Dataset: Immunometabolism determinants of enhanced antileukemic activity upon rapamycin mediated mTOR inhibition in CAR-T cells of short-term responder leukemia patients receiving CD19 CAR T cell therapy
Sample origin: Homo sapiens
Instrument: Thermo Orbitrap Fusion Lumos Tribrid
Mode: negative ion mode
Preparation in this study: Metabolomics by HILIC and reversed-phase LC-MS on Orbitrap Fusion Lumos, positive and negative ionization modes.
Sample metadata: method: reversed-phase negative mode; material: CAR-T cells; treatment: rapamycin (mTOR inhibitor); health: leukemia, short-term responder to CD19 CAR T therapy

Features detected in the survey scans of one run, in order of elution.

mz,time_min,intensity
256.8464,17.98,3.0e5
295.7365,17.98,2.7e5
217.8540,17.98,2.6e5
136.8918,17.98,2.6e5
341.7190,17.98,1.3e5
119.9470,17.98,1.1e5
135.8948,17.98,9.5e4
200.8589,17.98,8.4e4
301.8048,17.98,8.1e4
256.8221,17.98,7.6e4
100.9337,17.99,6.6e5
132.9235,17.99,4.0e5
404.0569,17.99,2.4e5
116.9331,17.99,1.7e5
116.9342,17.99,1.5e5
311.8336,17.99,8.7e4
101.9338,17.99,8.1e4
253.8194,17.99,7.7e4
287.7759,17.99,7.6e4
161.9137,18.00,5.1e5
201.9061,18.00,3.6e5
275.8241,18.00,2.9e5
226.8241,18.00,2.2e5
278.8410,18.00,1.4e5
116.9318,18.00,1.3e5
184.9160,18.00,1.3e5
199.8506,18.00,1.3e5
268.8124,18.00,1.1e5
229.9014,18.00,8.5e4
282.8410,18.00,8.3e4
176.8370,18.00,7.5e4
273.8271,18.01,3.3e5
245.8948,18.01,3.0e5
249.8489,18.01,2.6e5
209.9490,18.01,1.7e5
251.8459,18.01,1.7e5
225.9266,18.01,1.3e5
329.8386,18.01,1.2e5
277.8211,18.01,1.1e5
208.9349,18.01,8.3e4
276.8677,18.01,7.2e4
259.8776,18.02,2.1e5
269.9063,18.02,1.3e5
378.7785,18.02,9.3e4
241.8992,18.02,9.6e4
224.9088,18.02,8.1e4
180.0337,18.07,9.4e4
199.0071,18.08,1.3e5
135.9710,18.09,1.8e5
283.8558,18.10,1.1e5
342.8249,18.12,1.2e5
118.9925,18.15,1.0e5
162.9825,18.20,2.8e5
135.9020,18.21,3.5e5
350.8583,18.21,1.3e5
137.8990,18.21,1.2e5
424.1144,18.24,1.3e5
410.8125,18.24,8.6e4
498.7840,18.25,1.2e5
223.9019,18.25,1.1e5
469.7812,18.28,8.0e4
200.9980,18.29,9.2e4
309.8567,18.29,9.1e4
227.8944,18.30,5.5e5
356.8306,18.33,2.0e5
199.8988,18.34,1.4e5
353.8558,18.37,8.3e4
424.8183,18.37,1.6e5
420.8413,18.40,4.1e5
